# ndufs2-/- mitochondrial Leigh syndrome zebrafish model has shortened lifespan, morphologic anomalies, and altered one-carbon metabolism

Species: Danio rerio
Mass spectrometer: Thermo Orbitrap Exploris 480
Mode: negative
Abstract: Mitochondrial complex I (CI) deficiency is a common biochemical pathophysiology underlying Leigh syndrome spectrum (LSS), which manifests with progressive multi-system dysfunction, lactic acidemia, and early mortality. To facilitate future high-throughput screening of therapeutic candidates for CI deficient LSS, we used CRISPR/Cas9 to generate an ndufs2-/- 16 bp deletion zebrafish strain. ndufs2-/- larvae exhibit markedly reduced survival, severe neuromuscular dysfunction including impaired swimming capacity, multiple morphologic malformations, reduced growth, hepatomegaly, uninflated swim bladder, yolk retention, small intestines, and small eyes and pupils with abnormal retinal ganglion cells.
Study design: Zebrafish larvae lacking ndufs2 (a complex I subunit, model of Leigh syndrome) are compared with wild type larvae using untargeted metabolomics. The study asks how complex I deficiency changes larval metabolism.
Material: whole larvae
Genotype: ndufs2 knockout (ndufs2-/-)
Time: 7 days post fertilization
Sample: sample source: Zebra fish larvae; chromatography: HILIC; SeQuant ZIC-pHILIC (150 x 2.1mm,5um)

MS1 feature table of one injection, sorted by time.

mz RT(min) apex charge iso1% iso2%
157.015 7.99 1.8e5 - - -
117.056 7.99 1.4e5 - - -
87.009 8.01 1.6e6 - - -
808.120 8.01 1.5e6 1 20 -
686.101 8.01 6.4e5 - - -
112.988 8.01 6.2e5 - - -
148.062 8.01 3.7e5 - - -
211.002 8.01 3.1e5 - - -
234.992 8.01 3.1e5 - - -
818.593 8.01 3.0e5 - - -
356.976 8.01 2.8e5 - - -
190.036 8.01 2.3e5 - - -
236.005 8.01 2.2e5 - - -
166.055 8.01 2.1e5 - - -
471.071 8.01 1.6e5 - - -
155.002 8.04 2.2e6 - - -
387.075 8.04 1.9e6 1 21 -
264.055 8.04 1.2e6 1 17 -
159.067 8.04 8.0e5 - - -
431.092 8.04 7.9e5 - - -
371.084 8.04 6.6e5 - - -
275.089 8.04 6.6e5 - - -
404.058 8.04 5.4e5 2 31 -
386.078 8.04 5.0e5 - - -
365.037 8.04 3.2e5 - - -
453.074 8.04 2.6e5 - - -
241.012 8.04 2.3e5 - - -
216.015 8.04 1.9e5 - - -
238.021 8.04 1.8e5 - - -
278.003 8.04 1.5e5 - - -
168.043 8.06 1.7e6 - - -
278.999 8.06 5.8e5 - - -
367.052 8.06 5.0e5 - - -
473.226 8.06 4.7e5 - - -
373.040 8.06 3.7e5 - - -
522.089 8.06 3.5e5 - - -
253.084 8.06 3.0e5 - - -
481.102 8.06 2.6e5 - - -
134.047 8.06 2.4e5 - - -
675.123 8.06 2.3e5 - - -
350.050 8.06 2.1e5 - - -
195.078 8.06 2.1e5 - - -
347.053 8.06 2.1e5 - - -
309.110 8.06 1.8e5 - - -
437.021 8.06 1.7e5 - - -
657.126 8.06 1.5e5 - - -
186.040 8.06 1.4e5 - - -
272.089 8.08 2.0e6 1 12 -
324.094 8.08 1.9e6 1 14 -
379.070 8.08 1.4e6 1 14 -
341.052 8.08 1.1e6 1 19 -
344.033 8.08 8.9e5 - - -
269.249 8.08 7.2e5 - - -
653.141 8.08 5.7e5 1 24 -
378.073 8.08 3.5e5 - - -
635.144 8.08 3.4e5 - - -
282.253 8.08 2.7e5 - - -
270.102 8.08 2.6e5 - - -
503.084 8.08 2.5e5 - - -
185.082 8.08 2.5e5 - - -
379.089 8.08 2.4e5 - - -
422.095 8.08 2.3e5 - - -
613.162 8.08 2.1e5 - - -
138.020 8.08 2.1e5 - - -
702.075 8.08 2.1e5 - - -
254.079 8.08 2.1e5 - - -
149.061 8.08 1.6e5 - - -
296.063 8.08 1.4e5 - - -
428.060 8.08 1.4e5 - - -
255.229 8.08 1.4e5 - - -
202.073 8.11 1.5e6 1 11 -
253.003 8.11 8.9e5 - - -
170.046 8.11 7.0e5 - - -
307.075 8.11 6.6e5 - - -
175.029 8.11 6.2e5 - - -
168.028 8.11 5.2e5 - - -
390.081 8.11 5.0e5 - - -
375.038 8.11 4.6e5 - - -
105.039 8.11 4.5e5 - - -
332.082 8.11 4.1e5 - - -
521.133 8.11 3.0e5 - - -
245.078 8.11 2.9e5 - - -
288.054 8.11 2.7e5 - - -
288.067 8.11 2.7e5 - - -
301.116 8.11 2.2e5 - - -
241.047 8.13 1.7e6 1 10 -
306.083 8.13 3.7e5 - - -
154.028 8.13 3.6e5 - - -
306.071 8.13 3.4e5 - - -
344.060 8.13 3.1e5 - - -
182.059 8.13 2.5e5 - - -
489.143 8.13 2.4e5 - - -
205.072 8.13 2.3e5 - - -
175.018 8.13 2.0e5 - - -
210.089 8.13 1.8e5 - - -
201.022 8.13 1.8e5 - - -
133.015 8.13 1.6e5 - - -
174.089 8.16 1.0e6 - - -
205.036 8.16 7.6e5 - - -
338.074 8.16 7.0e5 - - -
